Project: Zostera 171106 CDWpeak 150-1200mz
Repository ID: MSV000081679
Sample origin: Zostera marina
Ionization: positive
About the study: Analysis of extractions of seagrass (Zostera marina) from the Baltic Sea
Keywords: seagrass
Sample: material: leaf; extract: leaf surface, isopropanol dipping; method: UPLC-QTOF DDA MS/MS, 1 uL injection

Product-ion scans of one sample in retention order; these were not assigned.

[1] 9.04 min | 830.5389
(726.5179,100)
(727.5186,31)
(528.3789,19)
(520.3555,17)
(546.3765,15)
(502.3478,10)
(520.3815,9)
(521.3705,7)
(423.2897,6)
(728.5483,5)
(658.4233,5)
(770.5374,5)
(725.5234,4)

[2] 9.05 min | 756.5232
(520.3663,100)
(472.3659,90)
(454.3563,41)
(502.3588,26)

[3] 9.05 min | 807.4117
(522.3800,100)
(520.3671,89)
(504.3717,60)
(502.3547,50)
(505.2439,38)
(521.3704,36)
(489.2496,34)
(523.3832,30)
(543.2989,22)

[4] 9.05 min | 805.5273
(520.3654,100)
(522.3827,76)
(502.3543,49)
(504.3716,38)
(505.2451,28)
(521.3686,24)
(489.2452,20)
(523.3885,20)
(543.2977,15)
(503.3633,12)
(162.1142,8)
(505.3789,6)
(506.2456,6)
(200.1273,5)
(505.3583,4)

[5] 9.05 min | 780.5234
(676.5032,100)
(677.5244,14)
(762.6251,12)
(675.5148,11)
(520.3696,10)
(677.4974,9)
(477.3583,6)
(496.3754,6)
(675.4908,5)
(200.1341,5)
(521.3880,4)
(502.3704,4)
(351.2968,4)

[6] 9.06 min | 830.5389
(726.5066,100)
(726.5300,89)
(727.5166,68)
(520.3646,50)
(546.3850,37)
(725.5255,24)
(528.3682,23)
(658.4112,19)
(658.4362,16)
(770.5075,15)
(200.0330,11)
(521.3909,10)
(424.3002,9)
(658.9285,9)
(502.3448,9)
(547.4404,7)
(521.3502,7)
(548.3887,7)
(400.3021,6)
(530.3923,6)
(547.4184,6)
(503.3645,6)

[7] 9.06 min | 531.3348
(375.2037,100)
(375.2175,83)
(407.1835,77)
(489.3557,65)
(377.2414,59)
(361.8173,54)
(472.2294,54)
(333.2801,53)
(443.2222,51)
(437.3043,45)
(217.1759,40)
(460.7031,39)
(393.1865,38)
(322.2391,36)
(411.3165,36)
(497.3527,35)
(489.2860,34)
(376.2252,32)

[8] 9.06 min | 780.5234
(676.5107,100)
(677.5185,33)
(520.3760,20)
(677.4902,20)
(478.3677,16)
(522.3715,15)
(720.4896,13)
(678.5138,13)
(675.4954,11)
(521.3599,10)
(502.3601,9)
(634.3680,8)
(494.3553,8)
(480.3520,7)
(780.5149,7)
(520.3429,6)
(762.6230,6)
(259.1461,5)
(474.7511,5)
(678.5380,4)
(184.0750,4)

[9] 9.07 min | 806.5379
(522.3798,100)
(520.3638,99)
(489.2461,56)
(504.3721,52)
(502.3501,39)
(521.3710,31)
(503.3572,22)
(523.3815,20)

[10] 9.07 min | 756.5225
(520.3670,100)
(472.3669,67)
(454.3507,41)
(502.3601,34)
(521.3685,25)

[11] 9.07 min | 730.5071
(446.3482,100)
(520.3677,54)
(502.3593,44)
(428.3398,34)

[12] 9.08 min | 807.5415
(522.3798,100)
(520.3661,89)
(489.2503,57)
(504.3675,49)
(502.3578,44)
(523.3887,24)
(521.3781,16)

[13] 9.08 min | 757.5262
(520.3662,100)
(472.3654,85)
(454.3583,47)
(502.3563,38)

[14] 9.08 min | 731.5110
(446.3519,100)
(520.3655,73)
(502.3621,51)
(428.3401,32)

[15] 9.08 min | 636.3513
(636.4066,100)

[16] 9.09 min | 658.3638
(592.3748,100)
(433.3610,60)
(658.3580,59)
(468.3802,45)
(483.3199,42)
(373.1339,41)
(513.3701,41)
(546.4651,41)
(375.2401,40)
(238.2492,37)
(307.2211,37)

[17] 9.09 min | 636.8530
(283.2635,100)

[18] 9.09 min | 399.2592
(283.2630,100)
(284.2692,7)

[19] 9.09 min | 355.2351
(254.8725,100)

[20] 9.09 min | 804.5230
(520.3633,100)
(522.3828,66)
(502.3553,52)
(504.3754,30)
(701.5120,28)
(489.2535,16)
(521.3696,15)
(523.4047,12)
(702.5104,10)
(503.3612,9)
(701.5410,7)
(505.3867,5)
(523.3773,5)
(521.3937,5)
(702.5410,5)
(703.5247,5)
(505.2349,4)
(489.2273,4)
(162.1070,4)
(503.2194,4)

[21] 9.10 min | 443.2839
(443.2898,100)
(424.4606,74)
(424.4417,39)
(260.8415,27)
(288.1591,23)
(385.2869,21)
(311.2957,20)
(375.7940,19)
(188.1226,19)
(401.2174,18)
(425.4358,17)
(381.3546,17)
(185.0694,17)
(315.0419,17)
(380.4291,17)
(367.3195,16)
(362.1869,16)
(401.2717,16)
(406.2707,16)
(404.1468,15)
(283.2564,14)
(266.0898,14)

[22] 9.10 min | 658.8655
(592.3798,100)
(592.8938,97)
(278.2878,92)
(657.3648,86)
(643.6169,79)
(309.1906,74)
(200.0865,67)
(608.3644,67)
(557.3196,65)
(433.3015,64)
(218.0888,61)
(418.7494,61)
(608.8467,61)
(354.3336,60)
(437.2642,60)
(532.0760,60)
(419.2794,57)
(413.6541,54)
(614.5609,53)
(227.2076,51)
(506.9446,51)
(260.0164,49)

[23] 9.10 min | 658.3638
(592.3712,100)
(593.3779,75)
(643.6245,64)
(658.3605,60)
(352.3144,53)
(385.3157,48)
(383.3066,46)
(592.4028,45)
(599.8927,43)
(337.2273,41)
(583.9000,41)
(614.9008,38)
(433.2460,38)
(417.3920,36)
(265.0814,35)
(579.1593,35)
(405.2329,34)
(456.7058,32)
(623.3797,32)
(641.2867,32)

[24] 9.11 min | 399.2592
(283.2638,100)
(284.2705,7)

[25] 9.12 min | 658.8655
(658.8679,100)
(592.3835,75)
(279.2465,53)
(326.3021,47)
(647.7536,45)
(587.4199,43)
(570.3896,41)
(379.1718,38)
(215.1454,30)
(599.4078,30)
(390.1971,28)
(593.3775,28)
(427.2640,27)
(499.3283,27)
(509.4706,27)
(315.1698,25)
(354.3182,25)
(498.3371,25)
(515.1791,25)
(619.4146,25)
(338.8594,24)
(593.4009,23)

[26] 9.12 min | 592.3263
(592.3801,100)
(591.3514,1)

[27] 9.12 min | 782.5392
(520.3645,100)
(498.3809,50)
(480.3730,46)
(521.3687,23)
(502.3669,23)
(502.3479,20)

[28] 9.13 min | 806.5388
(520.3689,100)
(702.5197,90)
(522.3781,90)
(502.3603,63)
(521.3700,48)
(522.4000,41)
(504.3754,36)
(523.3910,33)

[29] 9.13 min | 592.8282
(592.3800,100)
(592.8815,56)

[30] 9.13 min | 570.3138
(570.3669,100)

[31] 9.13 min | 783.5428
(520.3694,100)
(498.3808,41)
(480.3719,34)
(502.3663,24)
(521.3727,21)

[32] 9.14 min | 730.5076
(446.3512,100)
(520.3604,70)
(520.3818,65)
(626.4977,63)
(502.3539,58)
(428.3302,50)
(428.3462,45)

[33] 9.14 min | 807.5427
(522.3832,100)
(520.3754,90)
(502.3598,60)
(504.3692,46)
(523.3818,42)
(521.3685,38)
(533.2835,29)
(517.2736,23)
(162.1152,22)
(504.3503,22)
(517.2925,22)
(522.3613,20)

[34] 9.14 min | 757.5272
(472.3651,100)
(446.3536,86)
(520.3700,61)
(502.3629,59)
(454.3518,41)
(521.3677,37)

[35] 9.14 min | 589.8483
(310.3156,100)
(548.3492,95)
(349.1512,93)
(309.3149,91)
(282.2887,79)
(166.0920,78)
(427.3019,78)
(177.1091,78)
(309.3272,69)
(383.2368,60)
(548.8511,58)
(377.2173,57)
(419.2802,53)
(282.3038,51)
(333.2025,50)
(419.2180,50)

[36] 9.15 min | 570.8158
(570.3668,100)
(570.8680,60)

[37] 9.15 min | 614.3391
(255.2333,100)
(283.2670,81)
(284.2689,77)
(256.2375,42)
(614.3469,30)
(256.2225,15)
(369.3663,14)
(311.2915,11)
(573.5222,10)
(557.3707,9)
(605.6290,8)
(285.2704,7)
(548.3698,7)
(371.0244,7)
(380.1751,7)
(485.3132,6)
(396.2381,6)
(471.2749,6)
(603.1236,6)
(597.3578,6)
(482.3576,5)
(548.3498,5)

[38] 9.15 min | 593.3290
(463.3141,100)
(464.3174,48)
(449.2988,37)
(335.1244,35)
(312.2477,27)
(551.3442,26)
(449.2826,26)
(305.2230,25)
(240.2237,23)
(197.0451,21)
(369.1335,21)
(367.2162,21)
(313.2734,20)
(413.2371,19)
(423.2776,19)
(399.3058,19)
(549.0729,19)
(427.3037,18)
(282.2744,17)
(381.2253,17)
(574.7112,17)
(426.3373,17)

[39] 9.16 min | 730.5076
(446.3481,100)
(520.3674,44)
(428.3390,35)
(429.3511,33)
(266.2636,25)
(503.3575,20)
(626.4728,19)
(447.3657,19)
(502.3698,19)
(626.5093,18)

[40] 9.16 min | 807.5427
(522.3833,100)
(520.3676,84)
(491.2612,68)
(502.3560,29)
(504.3601,24)
(503.3554,23)
(523.3925,22)
(521.3774,22)
(492.2683,21)
(521.3557,18)
(505.2536,17)
(504.3790,17)
(489.2551,16)
(517.2792,14)

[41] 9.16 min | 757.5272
(520.3641,100)
(472.3712,49)
(503.3579,48)
(502.3634,45)
(446.3444,44)
(521.3731,38)
(454.3621,33)
(528.3665,32)

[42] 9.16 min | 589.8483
(281.2980,100)
(548.3583,52)
(543.9575,48)
(153.0526,45)
(548.8616,43)
(573.5071,39)
(549.8706,36)
(441.3373,35)
(526.3564,34)
(319.1915,32)
(161.0782,31)
(582.2875,31)
(427.3083,30)
(263.1657,29)
(437.2380,28)
(461.3129,28)
(547.2607,26)
(551.3268,26)
(397.2952,26)
(190.0629,25)

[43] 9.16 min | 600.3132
(527.2068,100)
(499.2249,54)
(498.1966,47)
(527.2364,34)
(499.2003,30)
(570.3567,26)
(497.1963,22)
(528.2084,20)
(544.2222,19)
(185.1318,19)
(367.2624,16)
(482.2151,16)
(483.2252,16)
(543.1934,14)
(196.1279,13)
(215.1440,12)
(390.1196,12)
(223.1473,12)
(263.1730,12)
(294.0747,12)
(237.1614,11)
(283.2677,11)

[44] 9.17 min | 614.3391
(255.2324,100)
(283.2619,92)
(284.2660,80)
(614.3448,73)
(256.2346,68)
(283.2753,30)
(575.3856,24)
(285.2631,12)
(247.1658,11)
(375.2977,11)
(427.3288,10)
(448.2300,10)
(472.3641,10)
(548.3497,10)
(595.5762,10)
(479.3186,9)
(431.7873,9)
(479.3382,9)
(297.2965,8)
(313.2755,8)
(404.3504,8)
(470.2872,8)

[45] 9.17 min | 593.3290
(449.2821,100)
(593.3313,99)
(463.3097,87)
(463.2951,81)
(450.3091,76)
(526.8521,60)
(340.3583,58)
(543.8024,50)
(249.1462,49)
(310.3042,47)
(526.3241,46)
(379.1454,45)
(339.1249,43)
(447.3111,43)
(465.3153,43)
(189.0800,42)
(285.2178,42)
(551.3205,42)
(311.3155,39)
(339.2901,39)
(407.1906,39)
(453.2822,39)

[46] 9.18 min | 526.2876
(526.3408,100)

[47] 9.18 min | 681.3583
(603.3845,100)
(527.3190,90)
(621.4014,46)
(528.3197,43)
(604.3829,40)
(449.2871,23)
(663.4074,20)
(467.3009,19)
(664.4225,19)
(622.3965,19)
(621.3801,19)
(604.3652,13)
(529.3342,13)
(589.3673,12)
(509.3138,12)
(435.2521,12)
(468.3016,11)
(351.3064,10)
(352.2841,9)
(187.1499,9)
(510.3116,9)
(450.2845,8)

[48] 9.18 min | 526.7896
(526.3401,100)
(526.8421,56)

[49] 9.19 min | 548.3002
(419.2885,100)
(299.2023,43)
(282.2896,41)
(488.3926,37)
(507.2756,32)

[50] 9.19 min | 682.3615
(603.3867,100)
(449.2924,87)
(528.3255,76)
(527.3213,64)
(604.3937,62)
(622.4026,44)
(333.2888,39)
(509.3047,35)
(352.2865,33)
(621.3892,29)
(351.3060,29)
(223.0997,29)
(621.4090,28)
(527.3547,28)
(341.0219,25)
(603.3549,25)
(311.2848,25)
(369.3018,23)
(663.4019,22)
(664.4032,22)
(311.3026,21)
(623.1410,21)

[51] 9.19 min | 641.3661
(283.2658,100)
(215.1452,16)
(284.2691,11)
(157.0959,9)
(263.1460,7)
(197.1294,7)
(427.2750,7)
(157.1058,7)
(311.3026,7)
(359.1895,6)
(255.2404,6)
(185.1281,5)
(522.8113,5)
(284.2554,5)
(319.2118,5)
(278.2843,5)
(199.1096,5)
(351.2183,5)
(173.0953,4)
(196.1125,4)
(352.2762,4)
(345.0958,4)

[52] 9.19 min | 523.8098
(177.1111,100)
(166.0900,57)
(377.2214,46)
(188.1026,43)
(458.3034,38)
(516.8271,37)
(465.3568,33)
(250.2500,29)
(436.7236,27)
(522.2743,27)

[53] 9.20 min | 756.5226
(520.3666,100)
(454.3582,58)
(446.3542,55)
(472.3766,45)
(652.5087,37)
(546.3781,35)
(521.3715,31)

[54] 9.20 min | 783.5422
(520.3672,100)
(480.3713,80)
(498.3799,48)
(521.3715,41)
(502.3431,35)
(481.3665,33)

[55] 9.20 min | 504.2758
(424.1425,100)

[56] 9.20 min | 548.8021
(530.4297,100)
(301.2944,96)
(250.2503,65)
(265.2719,63)
(482.3203,61)
(239.2406,54)
(462.3102,48)
(223.1991,44)
(249.1515,44)
(345.2397,43)
(449.3766,43)
(282.2796,42)
(315.2156,42)
(292.2624,41)
(511.3460,40)
(333.2758,37)
(389.2118,37)
(417.2776,37)
(357.1960,35)
(437.2254,35)
(300.2859,35)
(391.2471,35)

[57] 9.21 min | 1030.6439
(313.1957,100)
(884.6196,68)
(956.5512,68)
(574.2604,64)
(463.0330,60)
(304.9736,56)
(209.1194,54)
(299.2834,54)
(745.3893,54)
(284.1931,50)
(371.1468,50)
(497.2960,50)
(212.2093,48)
(296.9373,48)
(337.1779,48)
(500.3365,48)
(806.2008,48)
(880.4962,48)
(792.2334,46)
(312.2995,44)
(335.2834,44)
(339.1069,44)

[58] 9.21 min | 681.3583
(603.3949,100)
(351.3065,99)
(527.3153,72)
(283.2695,50)
(450.2861,42)
(545.3343,40)
(622.3782,35)
(449.2906,33)
(663.4083,32)
(621.3940,27)
(467.2888,26)
(435.2511,25)
(449.2743,25)
(528.3377,25)
(665.6216,24)
(528.3160,23)
(311.3012,22)
(539.4172,22)
(569.9155,21)
(603.3597,20)
(333.2920,20)
(297.2755,20)

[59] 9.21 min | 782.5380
(520.3643,100)
(480.3716,81)
(498.3795,72)
(481.3808,31)

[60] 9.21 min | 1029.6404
(1029.6385,100)
(399.1938,69)
(625.2209,69)
(335.8009,46)
(358.2733,43)
(652.2936,41)
(449.2242,40)
(994.5913,40)
(646.3788,38)
(307.8101,37)
(396.1235,37)
(736.3958,35)
(268.2625,34)
(409.2727,34)
(540.2911,34)
(758.6525,34)
(995.6511,34)
(390.2694,32)
(660.9215,31)
(726.4257,31)
(764.6589,31)
(328.3126,29)

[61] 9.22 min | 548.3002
(448.3626,100)
(419.2735,76)
(275.1690,68)
(488.3846,61)
(391.2916,56)
(300.2896,51)
(483.2650,50)
(521.6760,48)
(282.2826,45)
(513.8394,45)
(397.2908,44)
(179.9873,42)
(548.2962,42)
(389.1423,40)
(482.3053,38)
(317.0942,38)
(249.1248,35)
(427.3011,35)
(199.0095,32)
(243.1348,31)
(385.1024,31)
(509.4702,31)

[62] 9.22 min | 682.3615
(603.3837,100)
(527.3277,61)
(351.3065,51)
(283.2624,44)
(663.3959,39)
(527.2977,39)
(663.4357,38)
(311.2959,36)
(621.3823,35)
(604.3964,34)
(342.0233,33)
(331.1988,32)
(666.6601,32)
(468.2816,31)
(622.3820,31)
(240.2384,25)
(231.0860,21)
(604.3691,21)
(621.4282,21)
(446.3560,20)
(187.1438,20)
(449.2694,20)

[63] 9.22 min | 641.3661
(283.2646,100)
(284.2664,33)
(255.2306,15)
(411.1760,13)
(461.3345,12)
(331.2013,9)
(250.2571,8)
(251.1839,8)
(311.2913,8)
(312.2965,8)
(284.2788,7)
(622.6614,7)
(383.2877,7)
(282.2725,7)
(330.2169,6)
(296.1685,6)
(264.2730,6)
(359.1479,6)
(441.4270,6)
(183.1072,6)
(371.1537,6)
(489.3734,5)
